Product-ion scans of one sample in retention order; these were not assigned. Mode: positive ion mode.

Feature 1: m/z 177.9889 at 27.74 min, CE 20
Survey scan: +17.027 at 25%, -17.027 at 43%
large [15-100%]: [127.0100	135.8945	147.0854	153.8717]

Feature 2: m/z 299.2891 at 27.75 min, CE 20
large [15-100%]: [43.0538	44.9227	45.0357	132.9022	271.2688	291.7771]

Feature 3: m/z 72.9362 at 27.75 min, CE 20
large [15-100%]: [46.3240	46.5296	53.6418	55.9330]

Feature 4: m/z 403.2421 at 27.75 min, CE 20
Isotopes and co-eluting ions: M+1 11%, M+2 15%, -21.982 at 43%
large [15-100%]: [53.0471	58.0023	109.1281	133.8702	187.1306	190.2069	197.1872	275.0843	312.3017	332.1245	337.9616	403.2384]

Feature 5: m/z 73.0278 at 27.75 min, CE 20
large [15-100%]: [55.9334]

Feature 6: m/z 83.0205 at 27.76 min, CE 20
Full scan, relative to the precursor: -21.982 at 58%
large [15-100%]: [42.0724	42.1295	50.9797	56.1688]

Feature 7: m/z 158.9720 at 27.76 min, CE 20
small [0-15%]: [58.3091	74.8028	113.3585	145.0529]
large [15-100%]: [55.9345	56.9424]

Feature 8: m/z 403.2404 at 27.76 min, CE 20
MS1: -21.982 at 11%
small [0-15%]: [96.1013	144.1004	196.7830]
large [15-100%]: [133.9466	206.0690	341.9615	403.2367]

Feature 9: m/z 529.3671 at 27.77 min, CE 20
small [0-15%]: [291.0902	414.4248	455.8615	472.8563]
large [15-100%]: [45.0329	135.0005	368.8640	471.8788]

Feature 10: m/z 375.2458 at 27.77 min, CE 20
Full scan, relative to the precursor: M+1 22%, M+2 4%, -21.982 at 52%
small [0-15%]: [43.0539	46.9788	71.0844	80.9463	160.0982	174.9324	199.0162	342.8945]
large [15-100%]: [375.2485]

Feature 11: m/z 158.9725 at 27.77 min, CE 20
large [15-100%]: [50.2640	50.9191	55.9337	56.9419	56.9476	67.2602	82.6861	125.1288	141.6469	150.3245]

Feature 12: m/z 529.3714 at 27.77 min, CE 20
small [0-15%]: [63.0263	171.8487	198.0728	227.0004	230.9245	249.1082	323.8585]
large [15-100%]: [73.0272	89.0601	209.1254	209.9999	295.7831	403.2287	491.7820]

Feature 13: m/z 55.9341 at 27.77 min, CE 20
large [15-100%]: [48.9379	55.9347]

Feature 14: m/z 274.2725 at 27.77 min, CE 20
large [15-100%]: [80.4828	119.2156	128.9823	141.2207	207.5265	212.8790]

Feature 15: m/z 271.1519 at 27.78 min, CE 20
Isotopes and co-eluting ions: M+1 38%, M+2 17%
small [0-15%]: [45.9418	115.9773	144.9469	162.0611	261.1247	265.8137	269.1863]
large [15-100%]: [90.9476	133.8990	166.9308	168.8757	195.9415	213.9187	254.2446]

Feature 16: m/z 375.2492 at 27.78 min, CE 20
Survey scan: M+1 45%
small [0-15%]: [73.9975	118.9455	126.0588	141.0228	148.0648	199.1051	227.0787	324.9512	348.9749]
large [15-100%]: [375.2465]

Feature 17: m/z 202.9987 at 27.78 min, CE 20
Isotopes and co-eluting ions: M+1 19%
large [15-100%]: [53.9406	55.0530	60.1282	69.6713	74.5339	86.0380	125.3187	128.5432]

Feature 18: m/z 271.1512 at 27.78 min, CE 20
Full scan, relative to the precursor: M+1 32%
small [0-15%]: [54.9784	220.2317]
large [15-100%]: [121.0643	178.9149	254.2445]

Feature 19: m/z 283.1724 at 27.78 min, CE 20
large [15-100%]: [41.0370	44.0575	44.4184	45.0368	55.0528	69.0672	71.0861	81.5168	107.1318	121.1019	136.0320	180.6028	200.1993	240.7087]

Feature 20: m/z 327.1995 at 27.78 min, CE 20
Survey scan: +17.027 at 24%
large [15-100%]: [45.0331	177.0927	177.1116	273.1618	286.9305]

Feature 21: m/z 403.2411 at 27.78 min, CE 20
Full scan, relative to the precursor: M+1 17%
large [15-100%]: [69.9970	134.9288	164.8421	166.8236	172.0610	224.0782	294.3601	308.0499	365.0340	395.2869	403.2443]

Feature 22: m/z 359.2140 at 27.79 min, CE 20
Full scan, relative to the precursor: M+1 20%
large [15-100%]: [105.1345	112.8770	113.9181	248.7883	254.7987	359.2141]

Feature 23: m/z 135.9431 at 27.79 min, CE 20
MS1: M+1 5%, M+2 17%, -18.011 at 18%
large [15-100%]: [42.2990	53.0129	66.3379	70.4092	83.3448]

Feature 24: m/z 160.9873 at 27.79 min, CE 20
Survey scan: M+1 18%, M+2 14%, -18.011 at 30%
large [15-100%]: [43.5335	53.8492	64.8714	102.0709	105.6347	150.4748]

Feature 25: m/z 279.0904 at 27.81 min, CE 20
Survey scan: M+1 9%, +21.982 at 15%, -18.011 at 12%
large [15-100%]: [43.0539	53.0368	55.9327	70.9566	74.9527	100.9656	112.9691	129.9676	131.9836	142.9763	160.9859	177.9889	205.0205	271.1758]

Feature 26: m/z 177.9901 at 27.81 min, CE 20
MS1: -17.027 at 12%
large [15-100%]: [40.0940	51.8837	56.9632	58.5903	59.8068	61.4245	99.7846	129.2731	157.2315	168.9213]

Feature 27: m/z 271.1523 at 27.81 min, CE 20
large [15-100%]: [53.0011	60.0404	72.9397	116.8897	124.1181	127.9647	138.9627	186.9582	239.8681	254.2483]

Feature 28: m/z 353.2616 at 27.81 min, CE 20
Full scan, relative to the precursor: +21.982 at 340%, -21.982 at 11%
large [15-100%]: [57.0700	95.0455	104.0623	156.8888	297.2092	310.3327]

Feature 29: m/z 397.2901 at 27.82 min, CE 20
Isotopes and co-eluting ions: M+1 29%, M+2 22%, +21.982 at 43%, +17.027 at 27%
small [0-15%]: [57.0635	165.0641	264.2835	292.0136	331.9927]
large [15-100%]: [40.9623	43.0519	45.0337	46.0365	61.0394	71.0859	171.8735	216.0256	324.9689]

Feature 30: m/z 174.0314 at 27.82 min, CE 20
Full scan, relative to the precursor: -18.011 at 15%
large [15-100%]: [44.9913	81.0832	132.9670	138.9478]

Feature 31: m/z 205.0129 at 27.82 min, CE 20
large [15-100%]: [51.8180	56.9419	60.6264	120.4337	133.3397	164.0158]

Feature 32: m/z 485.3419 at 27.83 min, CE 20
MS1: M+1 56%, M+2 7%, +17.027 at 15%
small [0-15%]: [53.0197	93.1294	117.9388	118.9652	177.9303	233.8908]
large [15-100%]: [43.0545	45.0327	57.0702	161.0823	165.0905	315.1739	354.9393	391.9726]

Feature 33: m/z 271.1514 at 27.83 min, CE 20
large [15-100%]: [121.0622	204.9084	228.9824	229.8319	254.2421]

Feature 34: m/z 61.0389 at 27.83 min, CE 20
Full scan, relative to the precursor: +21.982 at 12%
small [0-15%]: [49.4914]
large [15-100%]: [43.9837]

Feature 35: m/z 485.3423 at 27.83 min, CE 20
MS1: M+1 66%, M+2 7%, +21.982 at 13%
small [0-15%]: [69.8945	154.0472	206.8026	256.1653	263.1018	287.7025]
large [15-100%]: [43.0535	46.0355	60.0819	227.1302	273.2165	315.1768	359.2049	389.9639]

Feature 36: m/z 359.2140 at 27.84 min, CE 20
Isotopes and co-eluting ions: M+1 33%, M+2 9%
small [0-15%]: [344.1063	344.8297	352.7727]
large [15-100%]: [135.0027	154.9795	226.9955	257.0899	260.9235	341.2992]

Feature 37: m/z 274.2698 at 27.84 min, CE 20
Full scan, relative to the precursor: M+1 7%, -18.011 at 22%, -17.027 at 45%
large [15-100%]: [106.0599	113.0073	121.9497	132.9063	180.9557	184.9818	248.7932	274.2720]

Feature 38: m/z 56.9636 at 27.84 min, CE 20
large [15-100%]: [55.9322	56.9630]

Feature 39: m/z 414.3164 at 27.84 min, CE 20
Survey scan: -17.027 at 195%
small [0-15%]: [52.9991	158.1947	172.8639	232.9351	260.9368]
large [15-100%]: [43.0538	45.0344	56.9641	57.0688	71.0835	191.9755	228.1270	244.8972	248.2055]

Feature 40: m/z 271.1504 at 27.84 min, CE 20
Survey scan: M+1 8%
small [0-15%]: [106.9943	132.8574	238.8395]
large [15-100%]: [57.0697	120.9538	132.9008	205.9128	254.2439]

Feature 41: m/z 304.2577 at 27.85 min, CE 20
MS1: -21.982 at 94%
large [15-100%]: [92.0544	124.9298	131.0018	132.9006	225.2373	245.9134]

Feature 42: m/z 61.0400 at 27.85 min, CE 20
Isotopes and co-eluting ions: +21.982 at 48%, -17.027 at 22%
large [15-100%]: [41.0401	59.2345	59.5228]

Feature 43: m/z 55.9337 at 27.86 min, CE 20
large [15-100%]: [52.0990	53.7178]

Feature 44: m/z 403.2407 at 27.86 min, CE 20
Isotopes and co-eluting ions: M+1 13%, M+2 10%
large [15-100%]: [84.0088	190.0292	233.9655	254.8414	263.8465	295.6856	334.1039	382.7755	403.2442]

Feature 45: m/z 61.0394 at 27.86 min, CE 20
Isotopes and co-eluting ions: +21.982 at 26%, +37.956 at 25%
large [15-100%]: [41.0793	56.3574	61.0408]

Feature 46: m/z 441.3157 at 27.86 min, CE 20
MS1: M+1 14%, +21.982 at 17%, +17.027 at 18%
small [0-15%]: [91.8747]
large [15-100%]: [45.0337	53.0359	57.0687	71.0844	90.0596	121.0610	165.0907	209.1166	290.2188	291.2303	299.8455	321.1550	381.2904]

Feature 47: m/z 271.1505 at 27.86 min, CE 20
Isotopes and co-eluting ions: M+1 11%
small [0-15%]: [120.8929	269.2431]
large [15-100%]: [55.0544	55.9332	57.0700	67.0526	109.9263	168.9493	182.0974	254.2438]

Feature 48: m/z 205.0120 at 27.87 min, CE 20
large [15-100%]: [44.0839	45.5336	49.2573	53.0197	55.1557	108.5378	170.8200	191.4444	197.4892]

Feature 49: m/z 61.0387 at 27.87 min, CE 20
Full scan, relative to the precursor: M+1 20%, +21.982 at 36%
large [15-100%]: [40.2633]

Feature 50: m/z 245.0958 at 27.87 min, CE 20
small [0-15%]: [183.9257	199.1359]
large [15-100%]: [43.0546	71.0847	147.0112	203.9148]

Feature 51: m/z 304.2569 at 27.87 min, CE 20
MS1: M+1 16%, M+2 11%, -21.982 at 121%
large [15-100%]: [73.0273	95.0839	194.9968	208.8822	210.0994	230.9006	251.3009	261.8853	268.2331	298.6905]

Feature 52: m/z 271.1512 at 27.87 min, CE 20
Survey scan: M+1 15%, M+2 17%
large [15-100%]: [41.0389	57.0691	104.9488	138.9619	212.9499	254.2497	256.9382]

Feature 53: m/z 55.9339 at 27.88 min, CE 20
small [0-15%]: [42.2010	54.1888]
large [15-100%]: [55.9336]

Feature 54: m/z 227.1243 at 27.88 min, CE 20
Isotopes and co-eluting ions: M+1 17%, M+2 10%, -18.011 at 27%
small [0-15%]: [65.9340]
large [15-100%]: [55.0645	56.9641	166.9599]

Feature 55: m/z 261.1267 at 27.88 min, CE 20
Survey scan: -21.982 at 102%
small [0-15%]: [81.9958	147.8680	161.0383	184.1517	222.1625]
large [15-100%]: [70.9576	71.9528	79.0536	161.0923	261.1273]

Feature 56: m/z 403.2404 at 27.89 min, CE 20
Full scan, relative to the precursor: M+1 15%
large [15-100%]: [67.0632	112.1252	160.9545	166.9031	193.1619	350.8860	387.7980	403.2400]

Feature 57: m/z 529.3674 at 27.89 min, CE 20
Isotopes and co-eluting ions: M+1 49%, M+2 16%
large [15-100%]: [90.8831	201.0167	254.9566	291.2269	308.9006	315.1722	319.8264	409.7323	436.9643	454.8760	468.9749]

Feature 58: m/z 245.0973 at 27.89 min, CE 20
small [0-15%]: [40.1995	58.3091	70.9152	79.4204	80.4772	89.5262	91.9169	105.1941	133.3252	145.2460]
large [15-100%]: [41.0389	43.0535	55.9333	57.0671]

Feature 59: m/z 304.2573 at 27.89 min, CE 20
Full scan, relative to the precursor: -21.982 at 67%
large [15-100%]: [69.0978	70.2510	87.8935	102.5160	114.6170	209.8697	220.6727	225.5629	232.6618	238.4316]

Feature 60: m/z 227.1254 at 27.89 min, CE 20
large [15-100%]: [41.0410	56.0181	75.9490	171.0831	190.8490	197.2242]

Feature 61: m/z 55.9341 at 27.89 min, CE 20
large [15-100%]: [55.9327]

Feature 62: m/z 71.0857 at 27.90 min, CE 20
large [15-100%]: [45.2646	48.5297	55.9346	62.4214]

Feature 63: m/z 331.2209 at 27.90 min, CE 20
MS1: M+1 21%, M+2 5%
small [0-15%]: [88.0085]
large [15-100%]: [43.0559	55.0552	57.0703	120.9587	132.0914	142.9576	194.9375	209.9374	223.9423	234.0729	248.9920	296.0724	331.2199]

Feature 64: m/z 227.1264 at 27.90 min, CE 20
large [15-100%]: [46.7356	48.1909	66.0694	73.7597	79.3923	83.6033	83.9399	102.6784	166.9558	179.4430	189.7389]

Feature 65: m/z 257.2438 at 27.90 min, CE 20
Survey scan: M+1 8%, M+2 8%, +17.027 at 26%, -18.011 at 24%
large [15-100%]: [57.0710	80.0238	89.0585	155.0946	167.9399	216.0301	229.9082]

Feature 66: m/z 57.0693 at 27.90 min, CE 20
large [15-100%]: [56.9421]

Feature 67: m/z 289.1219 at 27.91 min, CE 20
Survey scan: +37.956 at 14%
large [15-100%]: [44.0121	55.0180	69.0703	101.8678	193.1008	245.9136	259.9977]

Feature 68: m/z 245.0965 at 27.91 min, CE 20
large [15-100%]: [82.9805	108.9804	125.2448	136.6486	162.6739	193.6603]

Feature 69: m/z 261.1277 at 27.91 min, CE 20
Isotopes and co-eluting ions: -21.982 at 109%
small [0-15%]: [91.1290	126.8967	139.9628	223.8289]
large [15-100%]: [72.9358	122.9497	261.1299]

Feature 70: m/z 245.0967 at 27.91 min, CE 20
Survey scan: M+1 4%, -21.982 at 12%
large [15-100%]: [43.0545	57.0685	62.9303	106.0551	120.9482	128.0003	245.0978]

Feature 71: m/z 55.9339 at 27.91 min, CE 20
large [15-100%]: [55.9340]

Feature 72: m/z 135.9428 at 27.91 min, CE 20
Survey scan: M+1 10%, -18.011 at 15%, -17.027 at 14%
large [15-100%]: [46.2940	71.2783	73.2450	91.4864	101.4526	107.3295]

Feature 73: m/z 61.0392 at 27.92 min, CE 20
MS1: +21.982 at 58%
large [15-100%]: [49.9525]

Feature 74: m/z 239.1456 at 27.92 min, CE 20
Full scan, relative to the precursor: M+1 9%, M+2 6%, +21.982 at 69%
small [0-15%]: [46.0730	66.8895	118.8383	161.1180]
large [15-100%]: [43.0155	45.0341	69.0690	147.9785	161.0483	164.9818]

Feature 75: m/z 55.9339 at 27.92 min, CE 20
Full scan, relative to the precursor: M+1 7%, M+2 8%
large [15-100%]: [50.4514	55.9332]

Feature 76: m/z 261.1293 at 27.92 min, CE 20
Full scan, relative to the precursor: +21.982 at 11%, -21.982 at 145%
small [0-15%]: [124.9214	226.8678]
large [15-100%]: [43.0175	66.9577	95.0581	128.9835	133.9962	156.9554	261.1292]

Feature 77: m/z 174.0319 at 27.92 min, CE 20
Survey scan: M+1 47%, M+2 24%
large [15-100%]: [46.6240	98.8120	145.1741	147.6693	154.9967	158.0050]

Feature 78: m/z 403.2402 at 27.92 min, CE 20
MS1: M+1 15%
large [15-100%]: [191.9886	252.0814	300.9082	305.0531	307.1099	321.8929	369.2321	371.7976	385.1967	403.2417]

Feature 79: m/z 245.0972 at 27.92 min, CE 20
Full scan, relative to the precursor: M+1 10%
large [15-100%]: [41.0379	44.0507	57.9342	73.9355	181.9593	209.8679]

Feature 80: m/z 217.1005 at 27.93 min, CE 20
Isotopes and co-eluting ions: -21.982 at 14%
small [0-15%]: [69.9260]
large [15-100%]: [55.0180	55.0392	55.9332	72.9356	158.9730	176.9848]

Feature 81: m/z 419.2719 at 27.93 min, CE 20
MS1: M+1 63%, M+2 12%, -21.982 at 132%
small [0-15%]: [139.1476	224.8860	277.1664	360.3167	362.2227]
large [15-100%]: [202.0473	225.8207	264.8778	297.2386	359.2152	419.2725]

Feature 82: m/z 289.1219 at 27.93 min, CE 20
large [15-100%]: [56.0276	71.0095	73.0284	222.9597]

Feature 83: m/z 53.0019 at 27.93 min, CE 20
large [15-100%]: [43.0114]

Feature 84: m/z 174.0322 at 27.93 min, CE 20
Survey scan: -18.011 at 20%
large [15-100%]: [76.0340	149.4202]

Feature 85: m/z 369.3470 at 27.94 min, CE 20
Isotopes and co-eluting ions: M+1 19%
small [0-15%]: [170.9515]
large [15-100%]: [57.0698	248.9864]

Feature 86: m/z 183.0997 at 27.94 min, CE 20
large [15-100%]: [59.9236	68.9307	86.1225	177.7877]

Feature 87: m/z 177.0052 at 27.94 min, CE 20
large [15-100%]: [40.5451	71.7475	89.6080	103.9373	125.0216	125.2273]

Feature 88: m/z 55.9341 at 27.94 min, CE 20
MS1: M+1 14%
large [15-100%]: [45.5760]

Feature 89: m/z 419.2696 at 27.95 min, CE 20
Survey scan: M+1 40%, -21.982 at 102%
large [15-100%]: [99.0089	187.8730	242.8250	257.2684	268.2689	290.7470	297.1062	327.9671	419.2750]

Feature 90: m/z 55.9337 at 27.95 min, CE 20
large [15-100%]: [55.3800	55.9344]

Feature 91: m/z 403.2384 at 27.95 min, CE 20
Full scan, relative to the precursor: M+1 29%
large [15-100%]: [41.0391	82.0997	189.9275	275.9118	284.9501	286.3126	301.8061	324.2206	332.3995	338.9741	399.3408	403.2430]

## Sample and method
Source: Homo sapiens
Mass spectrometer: Bruker TIMS tof MS
Study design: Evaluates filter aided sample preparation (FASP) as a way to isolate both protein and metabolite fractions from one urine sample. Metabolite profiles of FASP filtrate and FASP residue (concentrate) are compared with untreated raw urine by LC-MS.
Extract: FASP residue (concentrate)
Material: urine
This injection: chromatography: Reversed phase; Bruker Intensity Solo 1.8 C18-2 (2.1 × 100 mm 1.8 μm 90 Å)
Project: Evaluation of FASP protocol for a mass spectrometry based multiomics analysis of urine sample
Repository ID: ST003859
